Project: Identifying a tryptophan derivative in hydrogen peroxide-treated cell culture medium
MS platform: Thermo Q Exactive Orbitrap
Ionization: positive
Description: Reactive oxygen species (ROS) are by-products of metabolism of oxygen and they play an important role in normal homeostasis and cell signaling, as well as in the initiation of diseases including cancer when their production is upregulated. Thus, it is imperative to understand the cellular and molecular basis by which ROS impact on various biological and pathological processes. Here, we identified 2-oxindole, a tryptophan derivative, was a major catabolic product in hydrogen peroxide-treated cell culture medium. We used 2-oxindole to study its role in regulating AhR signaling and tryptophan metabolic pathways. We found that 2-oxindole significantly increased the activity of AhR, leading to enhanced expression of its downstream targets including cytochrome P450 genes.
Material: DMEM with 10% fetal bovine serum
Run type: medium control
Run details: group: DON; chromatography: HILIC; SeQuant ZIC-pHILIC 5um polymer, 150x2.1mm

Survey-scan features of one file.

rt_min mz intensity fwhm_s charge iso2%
25.12 96.9578 1.0e5 32 - -
25.12 142.0055 3.2e4 20 - -
25.14 122.0065 1.1e5 29 - -
25.14 212.0380 3.5e4 20 - -
25.19 212.1496 2.8e4 14 - -
25.26 124.0412 5.2e4 15 - -
25.26 185.1267 3.1e4 40 - -
25.28 212.1508 4.2e4 14 - -
25.33 139.0501 5.6e4 38 - -
25.33 219.9822 3.0e4 27 - -
25.42 124.0413 6.5e4 15 - -
25.42 406.1884 5.5e4 18 - -
25.42 84.9119 2.9e4 15 - -
25.46 290.8835 3.9e4 11 - -
25.49 184.9196 1.7e5 11 - -
25.49 250.8910 1.1e5 13 - -
25.49 146.9254 5.9e4 13 - -
25.49 284.8666 4.2e4 11 - -
25.49 312.8912 3.5e4 13 - -
25.49 180.8941 2.6e4 13 - -
25.51 218.8950 7.6e4 13 - -
25.51 202.9175 6.1e4 11 - -
25.54 328.8651 3.5e4 11 - -
25.54 306.8573 3.4e4 10 - -
25.56 266.8648 1.1e5 11 - -
25.56 322.8311 3.1e4 13 - -
25.56 300.8406 2.7e4 10 - -
25.58 200.8934 1.6e5 17 - -
25.61 218.8914 4.5e4 41 - -
25.63 282.8387 1.3e5 35 - -
25.63 284.8368 2.5e4 35 - -
25.65 344.8390 4.5e4 36 - -
25.65 338.8050 3.3e4 28 - -
25.68 94.9465 4.2e4 16 - -
25.73 298.8127 2.0e5 24 - -
25.73 260.8568 8.7e4 28 - -
25.73 360.8128 8.2e4 24 - -
25.73 153.9575 5.9e4 29 - -
25.73 112.9315 5.8e4 29 - -
25.73 80.9544 5.3e4 31 - -
25.73 137.9802 5.3e4 27 - -
25.73 300.8108 4.9e4 24 - -
25.73 172.9191 4.7e4 22 - -
25.73 622.7259 4.2e4 20 - -
25.73 278.8288 4.2e4 20 - -
25.73 354.7789 4.1e4 24 - -
25.73 322.8570 3.8e4 28 - -
25.73 476.7431 3.5e4 17 - -
25.73 398.7688 3.5e4 20 - -
25.73 438.7872 3.3e4 20 - -
25.73 444.7953 3.2e4 29 - -
25.73 638.7001 3.0e4 14 - -
25.73 522.7698 2.9e4 21 - -
25.73 382.7948 2.8e4 29 - -
25.73 606.7523 2.7e4 28 - -
25.73 422.8131 2.6e4 24 - -
25.75 216.8673 2.3e5 27 - -
25.75 138.9193 2.0e5 20 - -
25.75 243.9800 1.7e5 22 1 11
25.75 276.8307 1.6e5 18 - -
25.75 194.8765 1.3e5 27 - -
25.75 314.7865 1.1e5 18 - -
25.75 232.8411 1.1e5 17 - -
25.75 376.7868 8.9e4 17 - -
25.75 198.9223 8.8e4 25 - -
25.75 338.8310 6.4e4 18 - -
25.75 218.8653 4.0e4 27 - -
25.75 316.7847 3.3e4 17 - -
25.75 122.9457 3.3e4 30 - -
25.75 378.7849 3.1e4 18 - -
25.75 362.8110 2.5e4 21 - -
25.77 288.0059 5.0e4 25 - -
25.77 180.8711 3.7e4 17 - -
25.77 234.8392 3.3e4 18 - -
25.82 94.9471 5.1e4 18 - -
25.82 176.9185 3.0e4 20 - -
25.84 252.0487 6.6e4 45 - -
25.84 79.9903 5.4e4 28 - -
25.84 139.0500 4.5e4 6 - -
25.84 234.8652 4.0e4 28 - -
25.87 250.8425 6.1e4 28 - -
25.87 460.7691 4.6e4 22 - -
25.87 152.9199 4.3e4 25 - -
25.89 332.7880 3.1e4 22 - -
25.91 212.8416 2.9e4 29 - -
25.93 139.0500 4.5e4 5 - -
25.96 212.0397 4.3e4 11 - -
26.00 316.8147 2.9e4 19 - -
26.03 196.8678 3.0e4 23 - -
26.05 234.8689 5.9e4 43 - -
26.07 266.8649 6.3e4 19 - -
26.07 300.8408 2.6e4 18 - -
26.12 124.0412 5.8e4 8 - -
26.12 448.2168 2.8e4 32 - -
26.12 194.1535 2.5e4 79 - -
26.14 218.8950 7.6e4 22 - -
26.14 209.0682 5.7e4 66 - -
26.14 292.0741 5.3e4 58 - -
26.16 178.9027 6.1e4 28 - -
26.16 212.1516 4.9e4 17 - -
26.16 180.8940 2.6e4 29 - -
26.19 184.9197 7.2e4 19 - -
26.19 250.8910 4.6e4 21 - -
26.19 202.9176 4.4e4 22 1 -
26.26 212.0399 4.0e4 14 - -
26.26 284.8665 3.0e4 25 - -
26.44 234.9171 4.2e4 80 - -
26.49 168.9458 6.1e4 82 - -
26.65 124.0412 8.6e4 8 - -
26.79 212.0378 6.2e4 18 - -
26.86 124.0413 9.5e4 11 - -
26.93 212.1498 5.8e4 24 - -
27.18 212.0393 6.0e4 22 - -
27.41 213.0945 2.5e4 18 - -
27.43 82.0144 3.2e4 85 - -
27.46 212.0377 6.3e4 18 - -
27.57 124.0413 9.0e4 28 - -
27.76 212.0389 6.3e4 17 - -
27.90 124.0412 9.5e4 6 - -
28.08 212.0379 6.5e4 19 - -
28.10 124.0412 8.8e4 13 - -
28.20 140.9970 2.5e4 144 - -
28.29 124.0413 9.8e4 11 - -
28.54 124.0413 8.2e4 25 - -
28.68 212.0395 6.8e4 29 - -
28.93 213.0945 2.7e4 17 - -
29.19 124.0413 9.3e4 40 - -
29.37 212.0391 7.1e4 29 - -
29.40 82.0144 2.9e4 73 - -
29.44 124.0412 1.0e5 29 - -
29.61 212.1494 7.0e4 24 - -
29.84 82.0144 2.9e4 25 - -
